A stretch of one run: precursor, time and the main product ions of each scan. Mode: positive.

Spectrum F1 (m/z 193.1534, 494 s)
mass, Height
98.059, 100
100.073, 18
107.045, 24
112.112, 29
135.043, 24
154.071, 57
164.106, 18
165.071, 25
189.069, 18
191.086, 61

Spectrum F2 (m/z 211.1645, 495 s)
mass, Height
95.048, 14
95.084, 23
97.027, 21
99.043, 100
111.043, 33
113.059, 21
123.080, 24
125.059, 12
127.075, 11
139.075, 10

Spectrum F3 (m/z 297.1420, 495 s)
mass, Height
103.055, 5
105.069, 100
106.071, 7
109.063, 5
123.043, 7
137.059, 47
147.080, 6
211.169, 19
215.107, 53
297.145, 24

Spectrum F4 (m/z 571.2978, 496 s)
mass, Height
102.066, 57
124.080, 41
133.085, 62
144.076, 13
146.093, 15
155.098, 12
177.113, 23
211.170, 14
297.146, 100
298.150, 16

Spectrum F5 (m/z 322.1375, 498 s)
mass, Height
98.983, 49
117.069, 100
120.079, 72
129.070, 65
132.011, 57
137.923, 52
152.947, 73
167.053, 54
211.170, 68
212.025, 54

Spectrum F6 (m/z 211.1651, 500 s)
mass, Height
95.048, 12
95.084, 22
97.027, 24
99.043, 100
111.043, 29
113.059, 20
123.080, 23
125.059, 12
127.075, 12
139.075, 10

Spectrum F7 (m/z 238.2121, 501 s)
mass, Height
95.083, 23
110.058, 73
112.075, 21
124.075, 17
152.106, 34
191.086, 17
196.170, 34
208.168, 20
222.185, 100
236.201, 20

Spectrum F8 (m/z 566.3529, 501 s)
mass, Height
102.066, 70
117.090, 11
124.080, 70
133.085, 100
144.076, 17
146.092, 29
155.099, 15
177.112, 35
356.254, 56
357.258, 12

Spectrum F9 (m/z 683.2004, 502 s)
mass, Height
102.066, 14
133.085, 32
185.164, 20
199.180, 57
213.160, 41
227.175, 100
245.186, 24
326.244, 43
340.259, 16
439.327, 20

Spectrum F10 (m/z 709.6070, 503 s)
mass, Height
102.066, 41
117.090, 28
124.080, 59
133.085, 100
144.076, 22
146.093, 42
177.113, 69
188.103, 21
199.125, 23
221.139, 35

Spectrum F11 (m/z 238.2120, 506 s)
mass, Height
110.060, 11
123.042, 3
124.074, 3
138.091, 5
152.107, 5
196.168, 5
207.137, 4
222.185, 11
236.200, 4
238.216, 100

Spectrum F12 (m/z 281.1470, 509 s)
mass, Height
191.085, 50
192.093, 81
193.097, 17
202.078, 22
203.085, 23
204.092, 17
205.100, 14
220.089, 100
221.092, 16
235.113, 13

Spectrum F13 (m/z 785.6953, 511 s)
mass, Height
102.066, 12
117.090, 10
124.080, 17
133.085, 57
144.077, 13
146.093, 13
166.090, 12
177.112, 23
259.169, 100
260.172, 21

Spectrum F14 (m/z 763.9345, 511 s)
mass, Height
102.066, 11
117.089, 6
124.080, 12
133.085, 32
144.076, 8
146.093, 6
166.090, 9
177.112, 14
259.169, 100
260.173, 16

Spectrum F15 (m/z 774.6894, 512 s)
mass, Height
102.066, 11
117.091, 11
124.080, 12
133.085, 50
144.076, 11
146.093, 9
166.091, 7
177.112, 18
259.169, 100
260.173, 21

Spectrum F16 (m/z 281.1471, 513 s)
mass, Height
190.078, 9
191.085, 68
192.093, 83
193.097, 16
202.077, 19
203.085, 28
204.093, 17
205.100, 13
220.088, 100
221.092, 17

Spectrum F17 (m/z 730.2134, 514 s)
mass, Height
99.079, 16
102.066, 17
117.090, 18
124.080, 26
133.085, 65
146.093, 23
177.112, 44
221.139, 17
259.169, 100
260.173, 19

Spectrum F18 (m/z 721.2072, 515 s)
mass, Height
102.066, 16
117.090, 18
124.080, 18
133.085, 58
146.093, 14
166.090, 13
177.112, 39
221.139, 15
259.169, 100
260.173, 20

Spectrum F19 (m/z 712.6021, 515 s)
mass, Height
102.066, 16
117.090, 13
124.080, 24
133.085, 60
146.093, 21
155.099, 13
177.112, 33
221.138, 15
259.169, 100
260.172, 18

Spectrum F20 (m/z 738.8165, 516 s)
mass, Height
102.066, 18
124.080, 21
133.085, 56
146.093, 14
155.099, 12
177.112, 35
199.125, 12
221.139, 13
259.169, 100
260.172, 19

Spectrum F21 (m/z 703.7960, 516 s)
mass, Height
102.067, 19
117.090, 23
124.080, 31
133.085, 76
146.093, 26
168.106, 17
177.112, 44
221.138, 20
259.169, 100
260.173, 18

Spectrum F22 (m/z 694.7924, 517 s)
mass, Height
102.066, 26
124.080, 36
133.085, 81
146.093, 25
177.112, 43
221.139, 20
227.175, 48
259.169, 100
340.260, 54
453.343, 38

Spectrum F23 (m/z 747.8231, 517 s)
mass, Height
102.066, 22
117.090, 10
124.080, 21
133.085, 52
144.076, 9
146.093, 14
155.098, 9
177.112, 23
259.169, 100
260.173, 16

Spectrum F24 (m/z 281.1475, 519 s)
mass, Height
107.049, 16
147.079, 13
191.086, 67
192.093, 98
202.078, 31
203.085, 31
204.093, 16
205.101, 15
220.088, 100
221.090, 17

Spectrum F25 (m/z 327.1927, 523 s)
mass, Height
117.068, 17
132.994, 8
134.979, 12
152.948, 7
177.070, 7
188.069, 13
204.100, 8
298.162, 8
315.134, 7
327.197, 100

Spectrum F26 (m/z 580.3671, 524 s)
mass, Height
102.066, 41
124.080, 37
133.085, 52
146.093, 20
155.098, 13
177.112, 24
259.169, 17
356.255, 59
370.270, 100
371.272, 20

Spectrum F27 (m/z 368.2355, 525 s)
mass, Height
109.073, 32
130.086, 32
143.120, 31
147.079, 37
220.087, 29
259.171, 52
260.169, 29
268.147, 32
281.100, 54
368.236, 100

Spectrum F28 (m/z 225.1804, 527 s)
mass, Height
95.084, 32
97.027, 16
99.043, 100
109.100, 17
111.043, 51
113.059, 34
123.080, 20
125.059, 16
139.074, 20
209.154, 17

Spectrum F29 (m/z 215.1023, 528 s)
mass, Height
103.053, 35
105.069, 100
106.072, 10
107.048, 44
109.064, 10
135.043, 21
137.059, 38
152.061, 28
165.070, 27
167.085, 11

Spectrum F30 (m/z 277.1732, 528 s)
mass, Height
115.053, 12
191.085, 69
192.093, 67
193.096, 10
202.077, 23
203.084, 34
204.094, 15
219.080, 11
220.089, 100
235.111, 10

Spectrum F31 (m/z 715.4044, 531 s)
mass, Height
102.066, 47
117.089, 14
124.080, 47
133.085, 100
146.094, 20
155.097, 17
177.112, 44
221.138, 14
259.169, 67
460.244, 17

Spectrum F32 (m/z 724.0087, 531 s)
mass, Height
102.066, 34
117.091, 36
124.080, 50
133.085, 100
146.094, 29
155.100, 23
177.112, 70
221.137, 35
243.152, 24
259.170, 75

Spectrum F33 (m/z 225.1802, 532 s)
mass, Height
95.084, 45
97.027, 20
99.043, 100
107.085, 16
111.043, 84
113.059, 40
123.080, 22
125.059, 20
139.075, 20
209.154, 55

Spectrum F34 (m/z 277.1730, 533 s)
mass, Height
129.069, 17
191.086, 47
192.093, 94
202.078, 16
203.086, 33
204.092, 11
205.101, 17
220.088, 100
221.093, 15
273.185, 13

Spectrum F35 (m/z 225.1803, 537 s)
mass, Height
95.084, 20
97.064, 15
99.043, 23
107.084, 17
111.043, 99
113.059, 37
125.059, 17
209.154, 100
210.157, 14
223.169, 19

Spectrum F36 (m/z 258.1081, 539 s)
mass, Height
105.069, 66
111.043, 89
113.059, 48
117.069, 94
129.069, 53
131.085, 62
155.085, 39
159.081, 70
217.122, 100
243.138, 44

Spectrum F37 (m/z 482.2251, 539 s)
mass, Height
225.185, 66
226.188, 11
258.112, 7
259.169, 100
260.128, 4
260.173, 17

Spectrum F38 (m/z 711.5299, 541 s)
mass, Height
133.085, 22
199.180, 55
227.175, 100
228.179, 14
241.191, 18
259.202, 23
340.259, 47
354.275, 13
453.343, 18
711.536, 49

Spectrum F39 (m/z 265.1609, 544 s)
mass, Height
111.042, 16
112.047, 24
117.067, 28
118.072, 31
135.080, 17
161.087, 20
192.094, 16
219.130, 27
261.175, 100
262.176, 25

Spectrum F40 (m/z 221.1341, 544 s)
mass, Height
95.085, 15
97.064, 15
107.048, 10
107.084, 16
111.043, 92
113.059, 29
121.064, 7
125.059, 17
183.138, 8
209.153, 100

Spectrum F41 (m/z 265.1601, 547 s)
mass, Height
111.042, 19
117.070, 44
118.073, 19
119.075, 21
131.084, 21
192.094, 26
219.128, 28
261.176, 100
262.140, 22
262.177, 26

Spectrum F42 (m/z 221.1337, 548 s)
mass, Height
95.084, 14
97.064, 12
107.084, 17
109.063, 8
111.043, 90
113.059, 31
125.059, 15
127.074, 7
183.138, 9
209.154, 100

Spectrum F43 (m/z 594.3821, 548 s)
mass, Height
102.066, 62
117.091, 11
124.080, 41
133.085, 100
144.077, 11
146.093, 18
155.099, 12
168.106, 17
177.113, 28
370.271, 72

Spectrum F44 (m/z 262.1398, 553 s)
mass, Height
105.069, 15
111.043, 25
113.059, 12
117.069, 26
129.069, 16
131.085, 17
159.080, 17
217.122, 24
259.169, 100
260.172, 24

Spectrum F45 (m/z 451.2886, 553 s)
mass, Height
101.070, 22
209.154, 4
225.185, 100
226.143, 6
226.188, 17
227.176, 16
228.161, 3
240.160, 12
241.191, 27
242.193, 3

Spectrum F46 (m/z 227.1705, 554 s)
mass, Height
95.085, 5
97.064, 5
107.084, 6
111.043, 34
113.059, 12
125.059, 5
209.154, 36
210.157, 7
223.169, 6
225.185, 100

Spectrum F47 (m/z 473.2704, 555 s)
mass, Height
102.066, 100
124.078, 44
133.085, 75
146.093, 34
177.113, 28
249.157, 71
262.142, 44
263.173, 100
281.185, 37
473.276, 53

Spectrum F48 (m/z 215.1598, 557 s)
mass, Height
98.059, 40
105.067, 58
129.066, 27
131.087, 52
154.071, 61
155.085, 25
189.069, 27
191.085, 100
192.093, 51
211.174, 30

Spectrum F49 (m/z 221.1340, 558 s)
mass, Height
95.084, 15
97.027, 7
97.063, 16
105.069, 7
107.085, 16
111.043, 92
113.059, 32
125.059, 16
183.137, 8
209.154, 100

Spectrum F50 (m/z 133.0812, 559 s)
mass, Height
103.054, 100
106.062, 36
107.046, 58
108.072, 42
115.051, 66
120.045, 40
121.087, 48
124.901, 44
129.064, 78
131.078, 42

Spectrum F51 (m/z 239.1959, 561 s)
mass, Height
95.084, 20
97.064, 16
107.084, 17
109.100, 11
111.043, 100
113.059, 43
125.059, 18
223.169, 87
224.172, 13
237.185, 19

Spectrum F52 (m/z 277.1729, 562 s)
mass, Height
191.085, 69
192.093, 100
197.154, 19
202.078, 18
203.086, 35
204.093, 23
205.100, 17
220.088, 99
273.185, 13
277.177, 43

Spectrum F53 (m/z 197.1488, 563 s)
mass, Height
95.085, 53
98.060, 62
105.070, 38
107.048, 62
109.099, 38
111.043, 100
116.973, 34
124.110, 36
135.044, 46
154.073, 97

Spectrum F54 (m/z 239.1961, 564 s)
mass, Height
95.084, 21
97.063, 16
107.084, 16
109.100, 10
111.043, 100
113.059, 44
125.059, 18
223.169, 91
224.173, 14
237.185, 20

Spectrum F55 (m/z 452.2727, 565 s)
mass, Height
123.116, 5
152.143, 4
182.154, 13
196.169, 15
228.159, 74
229.163, 9
242.175, 100
243.178, 13

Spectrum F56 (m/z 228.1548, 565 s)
mass, Height
97.064, 7
107.084, 9
111.043, 34
113.059, 10
125.059, 7
209.154, 34
210.157, 7
223.170, 7
225.185, 100
226.189, 22

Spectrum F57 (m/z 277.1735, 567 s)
mass, Height
105.031, 11
191.086, 52
192.092, 98
193.097, 14
197.154, 36
202.079, 16
203.085, 26
204.092, 19
220.087, 100
221.092, 16

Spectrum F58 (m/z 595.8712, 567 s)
mass, Height
102.066, 97
124.080, 58
133.085, 100
146.093, 28
177.112, 35
239.201, 40
483.816, 61
490.824, 76
491.325, 42
595.879, 54

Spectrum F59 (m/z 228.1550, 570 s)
mass, Height
95.085, 8
97.064, 6
107.084, 8
111.043, 45
113.059, 13
125.059, 7
209.154, 36
210.157, 6
225.185, 100
226.189, 25

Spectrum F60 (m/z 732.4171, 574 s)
mass, Height
102.066, 37
117.090, 31
124.080, 35
133.085, 100
146.093, 38
155.098, 26
177.112, 59
188.103, 21
221.139, 29
239.200, 81

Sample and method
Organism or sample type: Photorhabdus or Xenorhabdus
Instrument: impact
Preparation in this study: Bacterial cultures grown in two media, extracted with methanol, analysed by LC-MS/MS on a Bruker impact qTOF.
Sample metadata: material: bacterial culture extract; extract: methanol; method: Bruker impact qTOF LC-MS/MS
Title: PhotoXeno Thai screen
MassIVE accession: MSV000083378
